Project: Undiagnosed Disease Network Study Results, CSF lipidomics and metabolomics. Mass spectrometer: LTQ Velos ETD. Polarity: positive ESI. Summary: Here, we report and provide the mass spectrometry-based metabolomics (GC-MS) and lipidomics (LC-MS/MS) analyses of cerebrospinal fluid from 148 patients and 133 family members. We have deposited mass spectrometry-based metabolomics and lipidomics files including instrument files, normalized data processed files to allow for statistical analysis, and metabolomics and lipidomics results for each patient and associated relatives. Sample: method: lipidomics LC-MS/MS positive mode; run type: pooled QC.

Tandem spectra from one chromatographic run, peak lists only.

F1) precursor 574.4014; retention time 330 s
439.328 : 160; 471.086 : 272; 497.293 : 349; 511.232 : 201; 514.074 : 382; 515.123 : 197; 516.306 : 208; 518.197 : 169; 538.258 : 259; 539.300 : 449;
555.505 : 192; 556.282 : 605; 557.234 : 999; 565.884 : 186

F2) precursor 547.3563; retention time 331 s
357.242 : 74; 417.204 : 82; 431.237 : 63; 464.293 : 78; 471.463 : 60; 475.440 : 108; 487.260 : 766; 488.347 : 191; 489.314 : 155; 528.301 : 76;
529.309 : 999; 530.336 : 777; 538.197 : 309; 539.045 : 79

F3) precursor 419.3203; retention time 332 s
133.084 : 44; 134.091 : 33; 149.079 : 24; 150.086 : 23; 162.111 : 217; 163.117 : 468; 190.084 : 65; 191.090 : 903; 191.112 : 23; 192.096 : 999;
208.116 : 33; 209.123 : 654; 372.310 : 42; 373.316 : 74

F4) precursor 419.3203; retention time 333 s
162.091 : 26; 163.116 : 52; 191.073 : 147; 192.110 : 130; 208.162 : 114; 209.094 : 999; 372.269 : 73; 373.287 : 102; 400.336 : 172; 401.293 : 255

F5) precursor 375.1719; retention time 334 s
263.047 : 476; 319.110 : 999; 375.173 : 608

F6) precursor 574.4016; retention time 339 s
420.810 : 139; 431.286 : 273; 432.276 : 328; 487.328 : 133; 488.335 : 157; 497.439 : 283; 514.007 : 235; 516.441 : 314; 539.334 : 518; 555.605 : 280;
556.392 : 999; 557.276 : 861; 565.300 : 354; 566.241 : 178

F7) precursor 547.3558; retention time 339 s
431.438 : 33; 458.255 : 71; 465.422 : 80; 474.682 : 102; 475.555 : 124; 487.303 : 379; 488.338 : 128; 503.314 : 39; 511.206 : 30; 512.324 : 34;
529.308 : 407; 530.373 : 387; 538.197 : 999; 538.913 : 290

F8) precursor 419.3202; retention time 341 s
133.084 : 47; 134.090 : 38; 149.079 : 22; 150.085 : 24; 162.111 : 229; 163.117 : 449; 190.084 : 62; 191.090 : 897; 191.112 : 26; 192.096 : 999;
208.116 : 38; 209.122 : 631; 372.309 : 43; 373.316 : 74

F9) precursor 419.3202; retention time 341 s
162.175 : 26; 163.143 : 56; 190.129 : 22; 191.125 : 148; 192.103 : 130; 208.165 : 106; 209.135 : 999; 372.341 : 68; 373.334 : 98; 400.360 : 173;
401.323 : 251

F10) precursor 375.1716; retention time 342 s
263.047 : 480; 319.110 : 999; 375.173 : 611

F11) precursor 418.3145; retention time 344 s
133.084 : 37; 149.079 : 32; 161.104 : 46; 162.111 : 390; 190.084 : 212; 190.106 : 23; 191.090 : 999; 208.116 : 347; 372.309 : 52

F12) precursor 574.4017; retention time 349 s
444.176 : 68; 476.271 : 64; 483.261 : 60; 487.309 : 132; 488.237 : 66; 497.322 : 221; 502.366 : 72; 511.287 : 61; 515.188 : 70; 539.433 : 124;
556.412 : 999; 557.368 : 643; 562.793 : 64; 565.931 : 60

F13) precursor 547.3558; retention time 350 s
475.054 : 89; 475.704 : 34; 487.271 : 185; 488.316 : 37; 528.672 : 26; 529.440 : 98; 530.479 : 170; 538.230 : 999; 538.885 : 369

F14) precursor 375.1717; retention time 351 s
263.047 : 272; 319.110 : 999; 375.173 : 991

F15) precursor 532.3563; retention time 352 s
403.227 : 34; 431.216 : 81; 487.247 : 350; 515.325 : 999

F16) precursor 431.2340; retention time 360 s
263.047 : 186; 319.110 : 784; 375.172 : 999

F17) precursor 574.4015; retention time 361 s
213.079 : 102; 319.263 : 86; 336.210 : 96; 368.167 : 126; 480.790 : 182; 487.304 : 315; 488.309 : 999; 497.325 : 105; 513.441 : 104; 526.906 : 83;
539.406 : 189; 551.858 : 112; 556.323 : 149; 557.168 : 433

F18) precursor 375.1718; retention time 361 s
263.047 : 465; 319.110 : 999; 375.173 : 590

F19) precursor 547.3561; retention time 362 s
269.159 : 35; 290.978 : 49; 417.397 : 27; 431.347 : 48; 459.287 : 32; 475.317 : 59; 487.294 : 999; 488.444 : 368; 491.302 : 52; 504.420 : 25;
529.471 : 339; 530.508 : 232; 538.260 : 138; 539.010 : 53

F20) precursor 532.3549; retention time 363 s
431.227 : 247; 487.279 : 999; 487.973 : 25; 515.364 : 62

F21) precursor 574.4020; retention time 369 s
295.204 : 122; 481.055 : 352; 490.481 : 121; 497.337 : 330; 502.858 : 123; 514.229 : 320; 515.202 : 271; 517.104 : 130; 521.491 : 149; 530.404 : 127;
538.592 : 203; 539.245 : 329; 556.377 : 411; 557.355 : 999

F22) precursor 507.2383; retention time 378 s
127.845 : 396; 262.154 : 361; 358.663 : 338; 369.299 : 940; 488.951 : 999

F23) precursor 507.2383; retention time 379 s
377.306 : 101; 391.236 : 139; 400.059 : 135; 414.700 : 141; 419.181 : 102; 447.125 : 566; 449.180 : 454; 463.128 : 202; 471.331 : 222; 472.447 : 107;
482.788 : 106; 489.349 : 999; 490.307 : 472; 498.678 : 254

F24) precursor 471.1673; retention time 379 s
341.268 : 67; 353.218 : 126; 385.111 : 58; 386.308 : 63; 411.170 : 146; 413.347 : 122; 424.436 : 57; 425.336 : 110; 427.331 : 63; 435.284 : 106;
452.499 : 215; 453.350 : 999; 454.357 : 245; 462.139 : 145

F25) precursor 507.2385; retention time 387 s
369.362 : 27; 399.873 : 28; 414.726 : 64; 419.192 : 38; 435.339 : 26; 445.316 : 43; 447.200 : 139; 449.259 : 74; 451.131 : 31; 471.178 : 48;
472.259 : 25; 489.231 : 222; 490.272 : 57; 498.821 : 999

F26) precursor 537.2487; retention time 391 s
281.169 : 129; 299.192 : 193; 437.079 : 86; 477.323 : 210; 478.548 : 95; 479.285 : 999; 493.121 : 87; 504.226 : 136; 518.763 : 155; 519.432 : 407;
520.267 : 310; 527.837 : 136; 528.468 : 392; 529.183 : 97

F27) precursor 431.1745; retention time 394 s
159.184 : 50; 215.144 : 148; 223.019 : 36; 241.218 : 144; 243.175 : 51; 271.235 : 419; 279.102 : 141; 319.048 : 225; 320.819 : 23; 335.175 : 919;
353.281 : 79; 375.130 : 999; 395.299 : 56; 413.310 : 75

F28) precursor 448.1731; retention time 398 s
129.054 : 279; 131.073 : 265; 209.137 : 701; 210.156 : 348; 223.069 : 184; 259.040 : 358; 272.209 : 190; 279.123 : 288; 335.091 : 507; 336.149 : 862;
391.153 : 999; 392.146 : 829; 429.437 : 296; 430.525 : 708

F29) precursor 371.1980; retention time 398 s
101.135 : 77; 144.081 : 81; 158.956 : 574; 165.118 : 74; 210.970 : 100; 215.084 : 999; 283.229 : 76; 311.112 : 172; 315.237 : 121; 325.303 : 78;
353.140 : 426; 354.278 : 238; 355.197 : 105; 371.200 : 825

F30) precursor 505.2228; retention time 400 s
361.337 : 36; 405.329 : 45; 443.741 : 38; 445.214 : 91; 447.120 : 66; 449.165 : 95; 461.138 : 58; 472.338 : 42; 473.303 : 57; 477.341 : 65;
486.565 : 59; 487.415 : 694; 488.371 : 999; 496.971 : 50

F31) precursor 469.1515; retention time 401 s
167.059 : 5; 329.173 : 15; 451.326 : 5; 469.152 : 999

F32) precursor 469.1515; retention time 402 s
283.115 : 51; 329.121 : 57; 375.197 : 48; 381.260 : 45; 403.681 : 47; 408.046 : 56; 409.224 : 242; 410.179 : 43; 411.217 : 69; 413.140 : 58;
433.209 : 93; 450.527 : 322; 451.314 : 999; 452.339 : 352

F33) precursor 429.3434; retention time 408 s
163.118 : 40; 191.171 : 61; 318.813 : 28; 341.120 : 34; 369.280 : 27; 371.291 : 999; 401.366 : 285; 410.336 : 38; 411.316 : 120

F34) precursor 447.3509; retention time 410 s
129.065 : 334; 131.045 : 390; 148.059 : 98; 191.114 : 221; 192.091 : 271; 193.075 : 74; 209.103 : 999; 210.087 : 506; 401.359 : 137; 402.364 : 124;
428.403 : 110; 429.407 : 393; 430.475 : 876; 431.482 : 930

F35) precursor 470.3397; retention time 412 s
170.065 : 47; 232.111 : 56; 453.513 : 56; 470.340 : 999

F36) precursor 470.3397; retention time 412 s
232.153 : 72; 370.769 : 81; 403.660 : 73; 409.345 : 48; 452.659 : 266; 453.531 : 999; 461.854 : 59

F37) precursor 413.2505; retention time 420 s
129.054 : 358; 130.046 : 440; 147.042 : 145; 185.043 : 21; 267.246 : 76; 284.331 : 21; 395.354 : 465; 396.303 : 999

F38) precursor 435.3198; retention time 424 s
167.028 : 541; 169.029 : 88; 229.092 : 63; 322.970 : 112; 375.155 : 240; 377.196 : 132; 379.173 : 100; 389.345 : 165; 393.357 : 54; 399.346 : 87;
407.173 : 64; 417.325 : 999; 418.266 : 987; 419.348 : 83

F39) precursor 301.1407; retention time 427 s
167.109 : 145; 173.196 : 44; 217.277 : 43; 227.181 : 67; 231.193 : 92; 240.265 : 139; 241.191 : 103; 243.187 : 116; 255.176 : 392; 259.200 : 138;
265.216 : 54; 273.207 : 313; 283.192 : 999; 284.225 : 46

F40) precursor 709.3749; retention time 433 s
481.281 : 294; 624.402 : 187; 633.556 : 293; 649.319 : 913; 651.484 : 667; 664.786 : 160; 665.655 : 668; 666.380 : 701; 673.464 : 334; 679.298 : 204;
683.846 : 192; 690.626 : 313; 691.580 : 999; 692.590 : 506

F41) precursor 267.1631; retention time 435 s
123.110 : 279; 169.006 : 573; 179.142 : 116; 183.092 : 435; 197.149 : 450; 203.208 : 143; 207.102 : 183; 209.043 : 264; 211.157 : 534; 221.129 : 149;
225.079 : 397; 231.131 : 208; 239.113 : 99; 249.153 : 999

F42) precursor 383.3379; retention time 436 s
173.090 : 71; 269.123 : 80; 271.222 : 126; 295.028 : 177; 309.216 : 137; 323.146 : 331; 325.127 : 438; 327.140 : 75; 337.302 : 143; 339.372 : 85;
341.192 : 111; 347.297 : 220; 365.218 : 999; 366.189 : 130

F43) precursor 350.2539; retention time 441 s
115.094 : 148; 117.073 : 34; 133.104 : 74; 135.084 : 41; 143.089 : 160; 144.120 : 20; 171.120 : 999; 218.157 : 74; 350.254 : 88

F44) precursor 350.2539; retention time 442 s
115.021 : 37; 143.093 : 57; 144.172 : 53; 171.090 : 999; 189.182 : 21; 218.092 : 911; 332.194 : 43; 333.185 : 22

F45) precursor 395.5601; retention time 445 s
94.080 : 24; 95.086 : 999; 96.093 : 22

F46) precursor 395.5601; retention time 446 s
95.081 : 999; 96.087 : 103; 185.055 : 34; 348.670 : 26

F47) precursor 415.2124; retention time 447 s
119.152 : 357; 204.146 : 128; 255.066 : 135; 267.189 : 117; 273.310 : 230; 327.114 : 320; 355.173 : 261; 357.250 : 322; 369.252 : 127; 379.117 : 119;
382.255 : 412; 383.299 : 326; 397.301 : 999; 398.322 : 324

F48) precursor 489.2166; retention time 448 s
377.057 : 682; 429.380 : 75; 430.352 : 25; 431.323 : 37; 432.472 : 71; 433.170 : 999; 433.856 : 36; 453.412 : 21; 470.505 : 30; 471.344 : 95;
472.261 : 30

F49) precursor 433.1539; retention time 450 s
159.141 : 31; 215.128 : 107; 223.074 : 90; 226.973 : 22; 244.987 : 125; 271.200 : 65; 279.111 : 326; 321.001 : 311; 335.164 : 513; 377.092 : 999

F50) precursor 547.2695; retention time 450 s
453.054 : 61; 459.405 : 41; 487.139 : 104; 488.297 : 32; 489.244 : 85; 490.519 : 89; 491.165 : 999; 503.540 : 40; 511.354 : 76; 512.352 : 33;
515.327 : 45; 529.300 : 727; 530.311 : 405; 535.822 : 40

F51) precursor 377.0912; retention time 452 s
195.159 : 42; 215.123 : 78; 223.109 : 67; 279.045 : 432; 321.023 : 999; 359.328 : 37; 377.095 : 170

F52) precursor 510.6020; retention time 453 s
133.084 : 57; 134.090 : 41; 162.111 : 99; 163.117 : 486; 164.123 : 279; 191.090 : 351; 191.112 : 20; 192.096 : 873; 193.102 : 307; 209.123 : 50;
210.129 : 999; 211.134 : 39; 492.595 : 20; 510.602 : 55

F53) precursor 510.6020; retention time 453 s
150.084 : 26; 162.143 : 38; 163.115 : 127; 164.128 : 34; 191.146 : 175; 192.113 : 358; 193.088 : 145; 210.129 : 999; 211.100 : 66; 336.234 : 43;
454.135 : 64; 462.660 : 26; 490.682 : 37; 493.381 : 39

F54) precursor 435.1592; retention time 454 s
216.206 : 95; 223.098 : 106; 224.037 : 112; 244.954 : 166; 279.065 : 164; 280.085 : 292; 281.093 : 224; 321.020 : 215; 322.023 : 275; 322.960 : 315;
377.080 : 281; 378.060 : 999; 379.054 : 988; 417.288 : 111

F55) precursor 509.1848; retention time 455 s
162.122 : 132; 163.099 : 116; 191.114 : 438; 192.107 : 418; 209.119 : 777; 210.097 : 747; 271.157 : 216; 279.080 : 182; 335.153 : 640; 397.010 : 172;
453.079 : 999; 463.547 : 497; 490.553 : 621; 491.540 : 947

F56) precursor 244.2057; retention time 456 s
163.068 : 323; 167.218 : 343; 173.209 : 45; 184.058 : 171; 185.132 : 87; 186.190 : 50; 191.145 : 67; 198.020 : 118; 199.099 : 145; 201.213 : 95;
202.989 : 70; 209.227 : 83; 226.228 : 999; 227.208 : 692

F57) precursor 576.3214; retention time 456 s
121.102 : 80; 164.926 : 75; 237.196 : 80; 250.216 : 164; 252.158 : 74; 275.127 : 569; 276.133 : 105; 311.213 : 69; 349.166 : 999; 424.296 : 141;
546.702 : 73

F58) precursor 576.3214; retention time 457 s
275.151 : 232; 349.225 : 999; 462.474 : 95; 491.138 : 143; 515.292 : 105; 516.357 : 226; 517.521 : 98; 518.457 : 494; 532.501 : 198; 539.690 : 104;
541.361 : 165; 557.429 : 402; 558.481 : 878; 559.305 : 598

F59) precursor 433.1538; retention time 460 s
193.031 : 22; 215.115 : 103; 223.081 : 106; 227.013 : 23; 245.025 : 94; 271.224 : 71; 279.107 : 310; 321.049 : 375; 335.208 : 486; 377.083 : 999;
389.386 : 42; 415.162 : 89; 416.316 : 35; 424.261 : 21

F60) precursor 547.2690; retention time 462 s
281.152 : 117; 456.403 : 104; 457.419 : 130; 459.171 : 116; 470.387 : 223; 487.261 : 214; 489.364 : 217; 502.605 : 80; 503.515 : 273; 511.315 : 134;
512.148 : 92; 528.469 : 177; 529.369 : 999; 530.350 : 862
